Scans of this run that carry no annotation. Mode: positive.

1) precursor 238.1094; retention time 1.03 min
(172.870, 83)  (191.172, 49)  (192.102, 1000)  (193.100, 141)  (203.995, 155)  (211.042, 81)

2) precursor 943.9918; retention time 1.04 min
(316.799, 91)  (370.123, 111)  (408.333, 116)  (422.101, 99)  (495.374, 150)  (522.004, 78)  (583.801, 95)  (600.775, 74)  (620.977, 49)  (626.214, 67)  (645.477, 95)  (647.848, 83)  (671.287, 90)  (687.138, 56)  (689.783, 53)  (716.604, 78)  (738.783, 76)  (744.081, 133)  (756.774, 95)  (818.989, 56)  (842.168, 57)  (943.996, 1000)

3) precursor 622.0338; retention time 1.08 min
(201.127, 490)  (215.139, 434)  (233.050, 440)  (237.105, 396)  (275.090, 427)  (316.867, 409)  (358.924, 484)  (361.932, 541)  (381.038, 541)  (387.113, 453)  (390.884, 553)  (457.972, 434)  (461.856, 478)  (476.007, 490)  (481.114, 453)  (491.867, 471)  (503.931, 440)  (540.003, 1000)  (540.883, 365)  (547.969, 541)  (558.816, 434)  (568.956, 390)

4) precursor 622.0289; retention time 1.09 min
(213.118, 93)  (231.027, 70)  (258.006, 79)  (291.937, 94)  (331.949, 69)  (352.943, 81)  (364.170, 81)  (395.125, 68)  (403.037, 103)  (408.924, 91)  (432.109, 113)  (434.016, 113)  (439.084, 89)  (444.016, 99)  (455.126, 106)  (463.421, 85)  (475.991, 170)  (510.885, 93)  (540.005, 177)  (551.245, 132)  (558.024, 66)  (622.025, 1000)

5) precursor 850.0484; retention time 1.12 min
(274.016, 216)  (309.003, 75)  (439.924, 114)  (464.956, 87)  (524.874, 92)  (537.814, 162)  (542.102, 117)  (585.425, 131)  (624.842, 146)  (625.077, 82)  (630.893, 95)  (644.744, 77)  (653.953, 99)  (666.006, 119)  (721.498, 164)  (747.836, 147)  (756.716, 117)  (759.086, 85)  (770.161, 77)  (807.993, 1000)  (808.046, 199)  (808.988, 389)

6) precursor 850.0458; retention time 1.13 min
(211.027, 51)  (235.064, 214)  (298.954, 113)  (304.151, 99)  (511.728, 66)  (564.671, 111)  (568.006, 115)  (571.049, 83)  (572.920, 125)  (593.825, 140)  (597.078, 71)  (618.851, 47)  (698.921, 66)  (713.998, 66)  (718.016, 66)  (738.736, 96)  (807.930, 111)  (808.010, 1000)  (809.029, 89)

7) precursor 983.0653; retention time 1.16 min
(407.702, 101)  (464.139, 67)  (509.891, 42)  (562.380, 99)  (570.925, 55)  (623.850, 50)  (635.150, 78)  (679.864, 97)  (684.026, 180)  (693.714, 113)  (716.110, 57)  (738.830, 49)  (778.007, 80)  (843.784, 63)  (871.858, 59)  (916.921, 50)  (922.007, 1000)  (923.004, 231)  (924.029, 74)  (927.730, 95)  (944.731, 43)  (980.018, 62)

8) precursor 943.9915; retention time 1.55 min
(235.130, 59)  (333.967, 58)  (438.945, 72)  (464.037, 58)  (498.975, 71)  (556.670, 64)  (598.884, 55)  (635.866, 128)  (681.922, 72)  (694.914, 57)  (700.354, 102)  (706.914, 38)  (707.953, 44)  (712.042, 72)  (724.817, 52)  (738.582, 57)  (755.116, 31)  (758.709, 84)  (907.517, 71)  (943.996, 1000)

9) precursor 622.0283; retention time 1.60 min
(250.907, 94)  (270.984, 87)  (274.930, 112)  (331.955, 167)  (340.069, 82)  (370.929, 87)  (399.891, 88)  (417.019, 103)  (453.925, 70)  (455.222, 94)  (474.991, 87)  (476.003, 136)  (477.995, 207)  (497.137, 99)  (501.050, 106)  (506.811, 119)  (509.574, 102)  (531.038, 75)  (540.016, 270)  (558.013, 90)  (606.689, 82)  (622.027, 1000)

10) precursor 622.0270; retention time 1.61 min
(270.954, 67)  (279.125, 80)  (306.117, 74)  (315.159, 101)  (337.110, 84)  (339.027, 70)  (339.100, 103)  (342.843, 67)  (347.115, 89)  (352.836, 85)  (381.993, 80)  (403.882, 70)  (413.987, 103)  (444.998, 84)  (448.818, 77)  (451.000, 68)  (458.986, 103)  (461.016, 94)  (522.480, 81)  (527.140, 80)  (539.997, 223)  (622.023, 1000)

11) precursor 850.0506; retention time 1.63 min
(275.094, 149)  (488.912, 144)  (514.851, 94)  (536.948, 79)  (543.982, 115)  (567.923, 130)  (573.803, 106)  (576.750, 118)  (586.851, 79)  (606.180, 130)  (608.811, 203)  (626.939, 135)  (631.709, 156)  (663.907, 80)  (664.666, 123)  (670.737, 94)  (685.883, 99)  (691.077, 104)  (719.885, 123)  (807.999, 1000)  (808.991, 185)  (809.032, 121)

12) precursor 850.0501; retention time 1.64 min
(192.903, 99)  (339.938, 96)  (381.765, 76)  (470.872, 96)  (506.897, 88)  (565.829, 67)  (576.339, 138)  (576.938, 76)  (598.849, 49)  (605.702, 84)  (607.033, 150)  (626.735, 84)  (633.762, 73)  (646.588, 81)  (655.297, 54)  (656.608, 96)  (674.879, 75)  (698.743, 90)  (734.899, 124)  (747.779, 63)  (808.000, 1000)  (809.011, 171)

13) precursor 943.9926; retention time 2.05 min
(247.099, 1000)  (317.856, 432)  (498.880, 410)  (550.837, 526)  (600.603, 410)  (640.973, 453)  (650.342, 663)  (669.736, 800)  (676.761, 968)  (681.953, 600)  (686.870, 590)  (693.309, 505)  (728.051, 547)  (730.699, 716)  (734.815, 400)  (739.014, 547)  (768.090, 337)  (784.064, 800)  (806.786, 547)  (808.820, 537)  (823.927, 516)  (825.972, 389)

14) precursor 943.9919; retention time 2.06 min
(274.866, 149)  (281.020, 190)  (364.933, 114)  (488.908, 114)  (507.018, 81)  (546.886, 186)  (558.810, 185)  (564.648, 74)  (601.954, 122)  (616.686, 92)  (625.915, 92)  (646.687, 81)  (654.596, 126)  (659.297, 109)  (684.895, 89)  (695.977, 86)  (706.846, 134)  (726.701, 86)  (800.017, 122)  (818.932, 154)  (923.001, 74)  (943.988, 1000)

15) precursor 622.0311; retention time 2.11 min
(331.949, 63)  (334.015, 52)  (354.948, 47)  (364.906, 49)  (366.860, 30)  (371.045, 56)  (373.958, 73)  (378.089, 55)  (396.782, 81)  (402.858, 38)  (405.837, 66)  (407.064, 43)  (430.104, 57)  (460.159, 48)  (477.978, 30)  (482.916, 41)  (539.996, 238)  (542.050, 68)  (557.989, 71)  (565.320, 63)  (622.030, 1000)

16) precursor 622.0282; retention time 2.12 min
(237.025, 98)  (274.124, 71)  (295.886, 124)  (311.010, 80)  (342.996, 75)  (347.932, 71)  (351.955, 83)  (353.955, 118)  (393.976, 68)  (394.962, 83)  (414.882, 72)  (431.430, 75)  (441.885, 119)  (441.913, 74)  (454.818, 97)  (470.924, 66)  (511.143, 66)  (540.017, 123)  (585.170, 82)  (599.920, 74)  (612.766, 94)  (622.029, 1000)

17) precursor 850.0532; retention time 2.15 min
(197.087, 127)  (528.045, 110)  (528.742, 83)  (538.760, 48)  (560.178, 94)  (580.937, 63)  (585.715, 48)  (600.974, 76)  (609.873, 61)  (619.744, 79)  (667.076, 98)  (667.813, 101)  (702.371, 94)  (725.862, 57)  (734.982, 116)  (742.089, 73)  (790.536, 40)  (807.998, 1000)  (808.088, 98)  (809.009, 299)  (812.769, 70)  (832.922, 64)

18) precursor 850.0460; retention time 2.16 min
(309.229, 39)  (310.954, 53)  (365.146, 75)  (486.033, 37)  (496.896, 40)  (504.027, 84)  (529.073, 59)  (536.922, 67)  (542.818, 86)  (550.974, 49)  (572.640, 72)  (586.888, 55)  (610.988, 53)  (626.907, 100)  (638.785, 62)  (652.077, 37)  (675.994, 111)  (685.773, 83)  (702.720, 37)  (726.616, 121)  (807.998, 1000)  (814.028, 42)

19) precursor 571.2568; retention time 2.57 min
(185.098, 96)  (228.023, 87)  (293.170, 225)  (294.178, 99)  (295.181, 70)  (296.192, 83)  (301.072, 1000)  (302.079, 158)  (303.129, 74)  (325.989, 125)  (339.092, 74)  (344.926, 65)  (346.113, 65)  (387.434, 143)  (388.068, 83)  (396.107, 101)  (408.032, 127)  (411.013, 90)  (445.086, 104)  (448.966, 85)  (476.373, 98)  (511.123, 79)

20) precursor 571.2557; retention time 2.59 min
(203.054, 61)  (204.046, 72)  (215.089, 68)  (226.027, 87)  (293.172, 636)  (294.168, 51)  (301.073, 1000)  (301.150, 47)  (302.070, 116)  (312.816, 73)  (312.979, 60)  (317.043, 75)  (359.987, 74)  (372.096, 48)  (383.238, 47)  (399.071, 68)  (413.014, 89)  (413.742, 50)  (426.900, 54)  (436.955, 72)  (445.117, 50)  (459.161, 63)

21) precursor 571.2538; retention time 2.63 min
(173.132, 37)  (195.098, 43)  (209.126, 37)  (250.948, 34)  (256.978, 39)  (293.172, 609)  (294.176, 81)  (301.072, 1000)  (302.077, 305)  (303.072, 79)  (314.018, 62)  (319.079, 121)  (323.187, 50)  (339.172, 48)  (361.059, 40)  (365.932, 49)  (377.031, 47)  (402.853, 41)  (425.874, 53)  (426.211, 37)  (439.087, 46)  (551.086, 41)

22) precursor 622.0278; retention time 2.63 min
(190.937, 568)  (208.978, 1000)  (248.080, 559)  (281.167, 830)  (290.100, 771)  (301.101, 483)  (353.055, 491)  (405.818, 788)  (419.316, 915)  (424.878, 500)  (440.938, 618)  (447.991, 635)  (449.251, 797)  (486.964, 754)  (510.851, 491)  (515.957, 585)  (518.094, 915)  (539.993, 695)  (540.040, 602)  (558.305, 551)  (567.028, 458)  (602.013, 669)

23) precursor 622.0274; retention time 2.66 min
(175.035, 83)  (203.108, 83)  (214.079, 100)  (219.035, 118)  (234.106, 119)  (257.033, 85)  (326.083, 132)  (351.019, 123)  (382.014, 111)  (410.054, 137)  (427.035, 121)  (461.173, 79)  (472.966, 101)  (476.986, 99)  (489.022, 83)  (502.101, 120)  (515.032, 78)  (539.990, 132)  (540.026, 79)  (541.009, 154)  (606.291, 149)  (622.032, 1000)

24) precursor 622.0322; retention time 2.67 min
(294.137, 85)  (313.123, 55)  (338.115, 78)  (338.941, 58)  (370.983, 73)  (373.097, 57)  (378.999, 68)  (383.074, 62)  (387.170, 58)  (399.083, 94)  (407.083, 63)  (408.066, 82)  (416.958, 71)  (423.988, 117)  (451.069, 73)  (457.068, 54)  (475.972, 74)  (484.692, 86)  (502.909, 59)  (539.997, 114)  (540.994, 80)  (622.026, 1000)

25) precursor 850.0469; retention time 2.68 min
(291.163, 113)  (297.027, 86)  (387.051, 89)  (435.199, 159)  (449.155, 98)  (454.994, 86)  (469.124, 188)  (495.127, 178)  (502.194, 171)  (519.087, 142)  (535.068, 125)  (569.028, 92)  (570.978, 142)  (578.128, 104)  (590.227, 127)  (635.178, 87)  (650.470, 122)  (691.828, 89)  (746.046, 116)  (807.998, 1000)  (809.009, 115)  (810.260, 164)

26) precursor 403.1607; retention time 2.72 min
(166.046, 50)  (178.048, 60)  (190.046, 44)  (203.046, 80)  (205.069, 93)  (213.074, 313)  (220.096, 1000)  (221.102, 247)  (222.110, 54)  (228.034, 77)  (261.165, 86)  (264.929, 62)  (275.028, 95)  (279.052, 66)  (284.991, 96)  (287.149, 48)  (295.103, 74)  (300.072, 52)  (332.170, 53)  (339.031, 71)  (341.235, 55)  (356.201, 53)

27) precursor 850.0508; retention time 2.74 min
(213.079, 77)  (253.109, 84)  (365.095, 77)  (367.171, 95)  (431.089, 90)  (478.044, 110)  (493.058, 105)  (506.088, 107)  (545.166, 81)  (549.597, 125)  (588.235, 84)  (600.194, 89)  (611.576, 79)  (675.978, 125)  (687.047, 89)  (690.202, 81)  (770.084, 95)  (792.018, 89)  (808.006, 1000)  (808.209, 87)  (809.030, 177)  (810.000, 81)

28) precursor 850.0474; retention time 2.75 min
(213.079, 119)  (337.155, 119)  (388.991, 140)  (475.101, 106)  (520.142, 161)  (528.118, 143)  (542.083, 156)  (559.946, 135)  (563.733, 109)  (573.895, 145)  (578.903, 133)  (628.072, 124)  (646.805, 109)  (647.926, 103)  (649.138, 101)  (661.147, 145)  (678.616, 109)  (684.963, 108)  (695.977, 104)  (700.971, 104)  (808.009, 1000)  (809.005, 256)

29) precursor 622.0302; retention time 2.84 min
(203.119, 125)  (225.090, 162)  (245.080, 132)  (286.079, 159)  (312.964, 147)  (329.181, 135)  (349.973, 130)  (367.016, 178)  (371.150, 134)  (377.159, 144)  (397.059, 115)  (417.190, 134)  (443.957, 129)  (457.219, 183)  (464.935, 152)  (465.957, 120)  (477.994, 386)  (498.654, 122)  (503.037, 157)  (539.999, 212)  (598.216, 115)  (622.027, 1000)

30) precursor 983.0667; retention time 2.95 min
(269.180, 126)  (413.286, 122)  (516.054, 173)  (537.965, 178)  (609.613, 121)  (612.986, 132)  (673.086, 132)  (679.372, 204)  (698.060, 112)  (743.768, 122)  (751.755, 153)  (768.208, 122)  (794.462, 117)  (800.781, 150)  (809.449, 191)  (815.064, 121)  (815.730, 222)  (852.201, 126)  (853.192, 133)  (919.991, 159)  (922.014, 1000)  (923.022, 249)

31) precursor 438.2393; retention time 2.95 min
(164.985, 679)  (173.133, 585)  (185.096, 528)  (194.095, 415)  (205.068, 755)  (208.095, 623)  (235.006, 689)  (246.111, 830)  (266.087, 717)  (271.048, 623)  (272.086, 566)  (277.991, 519)  (292.204, 585)  (296.910, 604)  (309.951, 887)  (326.048, 962)  (357.237, 670)  (372.943, 896)  (379.076, 245)  (393.102, 283)  (438.243, 1000)

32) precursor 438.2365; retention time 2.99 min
(205.960, 309)  (231.023, 439)  (247.042, 323)  (261.976, 350)  (263.016, 359)  (272.933, 390)  (292.851, 296)  (294.169, 287)  (302.988, 309)  (309.105, 475)  (318.973, 305)  (321.140, 287)  (324.660, 422)  (331.924, 300)  (339.968, 453)  (340.220, 242)  (348.125, 682)  (355.119, 251)  (357.175, 323)  (376.195, 300)  (399.192, 269)  (438.239, 1000)

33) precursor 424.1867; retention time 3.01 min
(178.045, 91)  (179.047, 85)  (192.101, 64)  (199.090, 119)  (215.138, 111)  (220.093, 115)  (220.131, 135)  (228.144, 60)  (261.954, 141)  (268.048, 71)  (271.934, 64)  (278.042, 65)  (293.119, 90)  (301.961, 60)  (303.093, 97)  (308.999, 76)  (327.262, 151)  (337.175, 59)  (343.217, 60)  (369.214, 67)  (370.979, 102)  (424.186, 1000)

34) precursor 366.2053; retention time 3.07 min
(208.097, 1000)  (209.100, 144)  (213.142, 115)  (213.156, 128)  (220.116, 117)  (232.911, 98)  (233.144, 216)  (237.133, 88)  (246.150, 134)  (261.146, 104)  (266.923, 89)  (276.894, 91)  (279.149, 258)  (281.123, 89)  (282.166, 173)  (284.290, 94)  (292.909, 90)  (305.081, 96)  (309.155, 823)  (310.088, 88)  (313.110, 95)  (350.991, 100)

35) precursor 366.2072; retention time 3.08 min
(180.035, 74)  (199.967, 92)  (208.098, 1000)  (209.098, 89)  (213.126, 81)  (220.053, 69)  (220.112, 205)  (222.893, 57)  (233.140, 348)  (234.137, 54)  (257.090, 72)  (261.134, 295)  (274.172, 70)  (279.143, 223)  (280.148, 114)  (281.162, 240)  (282.278, 75)  (287.191, 64)  (309.155, 401)  (321.147, 60)  (332.157, 59)  (336.177, 85)

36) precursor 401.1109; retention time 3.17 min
(166.086, 125)  (183.005, 147)  (188.088, 80)  (201.020, 79)  (208.059, 189)  (211.030, 267)  (212.987, 122)  (230.061, 111)  (231.042, 101)  (235.010, 147)  (247.047, 1000)  (248.057, 112)  (253.097, 116)  (265.060, 416)  (266.059, 78)  (279.146, 101)  (288.019, 104)  (297.201, 86)  (311.201, 89)  (335.126, 104)  (352.074, 72)  (399.207, 77)

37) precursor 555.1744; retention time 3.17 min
(211.033, 200)  (229.039, 292)  (239.004, 70)  (247.049, 1000)  (254.085, 64)  (265.060, 191)  (266.060, 81)  (277.181, 60)  (281.077, 63)  (284.070, 70)  (290.025, 75)  (294.039, 75)  (299.107, 83)  (326.994, 62)  (337.107, 62)  (358.010, 59)  (360.884, 71)  (366.088, 62)  (383.105, 79)  (386.204, 62)  (401.117, 75)  (431.174, 62)

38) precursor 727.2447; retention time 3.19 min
(213.103, 75)  (213.122, 123)  (229.034, 174)  (247.049, 430)  (248.051, 82)  (265.062, 136)  (273.145, 75)  (291.018, 82)  (338.158, 82)  (341.139, 62)  (350.126, 83)  (365.082, 78)  (383.103, 461)  (384.111, 256)  (401.113, 1000)  (402.117, 94)  (440.984, 69)  (455.077, 74)  (476.044, 77)  (496.030, 83)  (511.496, 66)  (543.427, 75)

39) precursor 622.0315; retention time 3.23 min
(204.060, 154)  (205.104, 116)  (276.065, 131)  (278.974, 205)  (288.931, 133)  (307.952, 116)  (347.071, 119)  (352.971, 148)  (365.151, 140)  (375.096, 126)  (378.997, 134)  (402.892, 111)  (422.214, 151)  (425.186, 154)  (439.973, 116)  (442.941, 123)  (463.550, 112)  (488.416, 140)  (523.133, 154)  (540.009, 277)  (558.875, 111)  (622.023, 1000)

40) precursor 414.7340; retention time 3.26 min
(121.146, 80)  (213.120, 335)  (218.121, 153)  (219.175, 122)  (222.074, 84)  (233.148, 90)  (242.152, 90)  (251.143, 89)  (256.093, 115)  (261.133, 266)  (262.133, 168)  (279.144, 158)  (281.163, 120)  (286.978, 98)  (304.048, 127)  (309.156, 497)  (330.093, 101)  (347.210, 106)  (376.196, 1000)  (377.199, 160)  (378.201, 150)  (393.123, 120)

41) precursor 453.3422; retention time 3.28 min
(184.093, 109)  (186.107, 84)  (209.164, 297)  (210.150, 417)  (218.042, 100)  (226.195, 210)  (237.121, 89)  (243.895, 85)  (272.099, 77)  (279.096, 105)  (292.121, 123)  (293.221, 97)  (310.075, 95)  (326.291, 133)  (336.223, 161)  (338.219, 94)  (356.956, 81)  (417.326, 139)  (431.036, 77)  (435.326, 247)  (437.148, 99)  (453.340, 1000)

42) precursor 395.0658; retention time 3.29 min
(167.992, 54)  (184.091, 1000)  (185.094, 118)  (218.046, 71)  (228.078, 80)  (229.078, 47)  (230.076, 70)  (234.108, 46)  (239.035, 50)  (251.074, 59)  (253.013, 45)  (272.122, 41)  (292.001, 48)  (298.937, 43)  (307.995, 100)  (312.992, 62)  (332.123, 45)  (342.177, 46)  (343.100, 36)  (350.117, 113)  (352.076, 60)  (358.961, 38)

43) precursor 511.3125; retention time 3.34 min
(185.098, 84)  (199.181, 121)  (201.009, 81)  (204.100, 95)  (213.121, 1000)  (214.125, 215)  (215.120, 140)  (218.117, 101)  (221.127, 85)  (272.861, 79)  (284.986, 84)  (307.181, 126)  (328.106, 82)  (330.403, 149)  (364.225, 96)  (370.130, 177)  (382.998, 133)  (393.092, 78)  (404.984, 84)  (418.069, 92)  (448.141, 84)  (474.894, 128)

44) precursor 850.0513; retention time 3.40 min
(192.073, 70)  (199.101, 129)  (374.109, 91)  (381.225, 96)  (423.204, 77)  (431.230, 70)  (449.021, 81)  (462.503, 82)  (533.068, 72)  (563.991, 98)  (578.794, 79)  (584.514, 83)  (595.116, 102)  (600.751, 122)  (612.276, 85)  (639.003, 90)  (643.240, 93)  (769.338, 103)  (788.219, 88)  (807.823, 78)  (808.006, 1000)  (808.991, 159)

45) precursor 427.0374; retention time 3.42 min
(185.099, 735)  (187.088, 53)  (216.122, 1000)  (216.895, 72)  (217.067, 410)  (220.076, 71)  (226.048, 53)  (238.933, 71)  (242.142, 159)  (265.976, 58)  (268.100, 179)  (272.094, 60)  (282.106, 65)  (325.149, 62)  (344.196, 57)  (367.677, 67)  (368.914, 56)  (372.191, 86)  (381.693, 96)  (394.163, 60)  (408.101, 50)  (424.157, 53)

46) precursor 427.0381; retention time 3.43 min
(176.092, 70)  (185.099, 786)  (205.006, 75)  (214.074, 58)  (216.065, 96)  (216.122, 1000)  (217.072, 389)  (218.059, 54)  (219.062, 137)  (229.086, 138)  (241.062, 70)  (242.140, 52)  (245.947, 72)  (249.001, 76)  (261.062, 58)  (263.066, 52)  (280.083, 58)  (341.107, 57)  (367.966, 72)  (374.190, 71)  (407.092, 72)  (423.983, 53)

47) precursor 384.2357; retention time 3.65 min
(178.124, 151)  (183.149, 586)  (183.932, 50)  (205.131, 1000)  (210.078, 46)  (238.927, 42)  (257.023, 47)  (269.102, 38)  (272.872, 36)  (272.952, 35)  (291.019, 46)  (301.034, 42)  (322.273, 35)  (324.085, 62)  (326.919, 38)  (329.190, 34)  (333.127, 48)  (338.169, 41)  (339.109, 33)  (349.170, 35)  (359.267, 43)  (367.232, 38)

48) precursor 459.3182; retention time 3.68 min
(179.039, 77)  (186.958, 72)  (205.127, 87)  (234.916, 54)  (270.086, 91)  (271.152, 51)  (277.177, 1000)  (278.184, 194)  (283.175, 67)  (292.046, 80)  (293.080, 121)  (293.124, 86)  (304.977, 84)  (323.934, 93)  (328.094, 105)  (351.724, 92)  (363.233, 76)  (391.193, 77)  (392.987, 70)  (457.350, 55)

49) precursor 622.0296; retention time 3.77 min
(374.174, 79)  (389.024, 74)  (401.070, 71)  (414.087, 120)  (426.953, 58)  (433.241, 58)  (433.990, 70)  (457.984, 69)  (458.989, 61)  (472.840, 69)  (472.991, 110)  (476.714, 62)  (477.990, 86)  (494.045, 72)  (500.577, 111)  (523.310, 81)  (540.021, 89)  (578.935, 54)  (583.189, 73)  (596.000, 68)  (613.161, 81)  (622.028, 1000)

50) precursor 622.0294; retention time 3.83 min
(233.123, 97)  (271.162, 186)  (310.997, 201)  (338.827, 133)  (353.959, 184)  (406.803, 126)  (414.851, 130)  (428.123, 188)  (443.272, 102)  (446.970, 122)  (451.212, 106)  (452.023, 122)  (452.988, 106)  (486.111, 106)  (492.151, 175)  (507.186, 120)  (512.699, 139)  (540.004, 104)  (553.312, 197)  (562.252, 161)  (564.213, 111)  (622.033, 1000)

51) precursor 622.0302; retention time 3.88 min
(282.972, 131)  (294.196, 111)  (295.910, 94)  (359.007, 120)  (361.943, 108)  (391.158, 93)  (406.049, 96)  (415.986, 108)  (428.031, 103)  (441.128, 134)  (473.094, 109)  (491.113, 109)  (513.258, 93)  (529.830, 107)  (540.009, 134)  (541.223, 96)  (542.080, 100)  (559.022, 114)  (597.131, 137)  (597.159, 94)  (619.393, 103)  (622.027, 1000)

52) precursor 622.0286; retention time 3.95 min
(235.144, 179)  (276.110, 157)  (280.028, 140)  (296.939, 153)  (308.948, 132)  (321.166, 183)  (329.082, 104)  (334.949, 118)  (335.901, 118)  (341.110, 118)  (379.757, 104)  (393.961, 136)  (405.882, 136)  (419.156, 181)  (428.904, 191)  (451.020, 140)  (471.876, 130)  (499.740, 138)  (540.007, 212)  (578.304, 159)  (579.261, 114)  (622.028, 1000)

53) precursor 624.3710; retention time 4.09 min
(188.098, 121)  (202.062, 89)  (251.084, 62)  (265.152, 72)  (359.179, 61)  (367.082, 90)  (370.066, 63)  (388.035, 85)  (389.897, 69)  (449.187, 104)  (463.251, 89)  (471.268, 101)  (494.957, 78)  (495.951, 65)  (520.961, 67)  (540.276, 75)  (543.124, 66)  (549.040, 87)  (551.056, 71)  (572.792, 83)  (606.399, 96)  (622.027, 1000)

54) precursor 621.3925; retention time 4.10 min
(263.141, 591)  (271.032, 765)  (278.103, 617)  (317.113, 591)  (364.022, 617)  (402.066, 765)  (405.081, 565)  (408.750, 530)  (415.981, 591)  (422.067, 696)  (445.976, 539)  (447.987, 878)  (452.707, 765)  (468.881, 600)  (475.910, 1000)  (492.751, 687)  (493.055, 887)  (507.955, 652)  (527.242, 600)  (528.274, 705)  (600.738, 713)  (619.235, 635)

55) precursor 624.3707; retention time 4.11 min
(192.990, 130)  (211.140, 154)  (221.150, 116)  (272.152, 144)  (290.783, 159)  (328.079, 133)  (336.080, 131)  (384.030, 116)  (421.256, 130)  (432.164, 133)  (454.239, 137)  (471.275, 121)  (498.332, 130)  (509.958, 200)  (510.235, 130)  (510.940, 135)  (540.033, 124)  (540.256, 138)  (578.238, 137)  (585.192, 154)  (613.337, 124)  (622.033, 1000)

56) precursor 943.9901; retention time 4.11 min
(316.078, 141)  (325.182, 103)  (363.166, 113)  (392.958, 108)  (408.152, 122)  (425.203, 136)  (442.913, 108)  (483.280, 156)  (496.809, 120)  (498.882, 194)  (526.227, 105)  (566.670, 110)  (570.298, 95)  (575.253, 186)  (598.617, 139)  (611.499, 114)  (634.654, 171)  (680.324, 158)  (685.025, 103)  (733.023, 139)  (922.265, 102)  (943.991, 1000)

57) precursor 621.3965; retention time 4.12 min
(222.144, 622)  (251.169, 597)  (260.125, 546)  (296.087, 866)  (307.180, 697)  (353.247, 714)  (356.942, 1000)  (359.171, 866)  (362.218, 538)  (376.243, 571)  (387.853, 975)  (412.871, 622)  (425.904, 521)  (438.945, 681)  (446.088, 824)  (452.021, 874)  (466.461, 798)  (504.143, 546)  (527.916, 958)  (541.310, 622)  (555.684, 630)  (619.070, 706)

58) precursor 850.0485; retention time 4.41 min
(208.056, 122)  (305.043, 136)  (382.127, 176)  (423.895, 187)  (462.111, 153)  (530.541, 174)  (535.007, 124)  (584.745, 129)  (601.817, 156)  (617.832, 127)  (642.092, 124)  (651.058, 108)  (668.888, 156)  (669.146, 120)  (707.122, 149)  (736.166, 151)  (746.758, 120)  (784.142, 117)  (808.004, 1000)  (809.022, 160)  (810.001, 142)  (829.082, 120)

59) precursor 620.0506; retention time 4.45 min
(207.145, 881)  (209.117, 1000)  (275.113, 459)  (293.215, 816)  (324.126, 449)  (325.135, 395)  (331.174, 780)  (353.217, 422)  (356.896, 413)  (398.989, 697)  (406.877, 743)  (419.230, 542)  (431.053, 514)  (446.905, 633)  (461.220, 413)  (484.831, 440)  (501.057, 1000)  (507.935, 459)  (512.025, 404)  (531.976, 431)  (544.990, 523)  (616.339, 688)

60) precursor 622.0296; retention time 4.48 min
(174.071, 210)  (275.152, 155)  (292.153, 172)  (333.181, 123)  (340.224, 123)  (359.236, 141)  (362.849, 104)  (369.984, 176)  (387.374, 134)  (422.142, 123)  (432.926, 130)  (434.934, 129)  (439.215, 130)  (483.028, 125)  (493.141, 129)  (520.909, 127)  (525.054, 115)  (532.240, 110)  (539.999, 250)  (558.028, 106)  (562.857, 120)  (622.030, 1000)

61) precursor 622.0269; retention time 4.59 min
(204.101, 109)  (261.071, 76)  (287.139, 79)  (289.998, 75)  (299.069, 115)  (341.075, 86)  (347.000, 81)  (422.954, 91)  (423.511, 85)  (452.004, 81)  (452.304, 146)  (461.551, 114)  (465.334, 156)  (473.135, 82)  (479.031, 87)  (480.040, 80)  (493.739, 136)  (509.255, 81)  (540.013, 125)  (541.002, 116)  (576.957, 75)  (622.027, 1000)

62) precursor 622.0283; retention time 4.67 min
(202.105, 89)  (228.912, 85)  (246.918, 98)  (259.091, 116)  (263.136, 123)  (299.270, 94)  (323.001, 114)  (347.167, 82)  (374.899, 108)  (375.232, 100)  (383.942, 82)  (441.068, 90)  (458.807, 82)  (476.916, 90)  (481.325, 127)  (482.021, 117)  (504.772, 94)  (530.252, 83)  (540.003, 262)  (556.753, 82)  (586.898, 82)  (622.029, 1000)

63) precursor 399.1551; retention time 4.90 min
(189.164, 62)  (214.161, 56)  (215.163, 45)  (216.090, 66)  (219.035, 56)  (227.969, 41)  (231.124, 98)  (232.170, 1000)  (233.167, 110)  (234.172, 34)  (261.086, 69)  (262.978, 45)  (267.095, 44)  (285.109, 47)  (285.162, 58)  (300.053, 196)  (305.100, 49)  (306.119, 36)  (314.761, 56)  (327.073, 34)

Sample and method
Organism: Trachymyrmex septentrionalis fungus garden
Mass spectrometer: maXis
Run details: extract: dichloromethane/methanol; method: C18 reversed phase, ESI, maXis Q-TOF; material: fungus garden
Title: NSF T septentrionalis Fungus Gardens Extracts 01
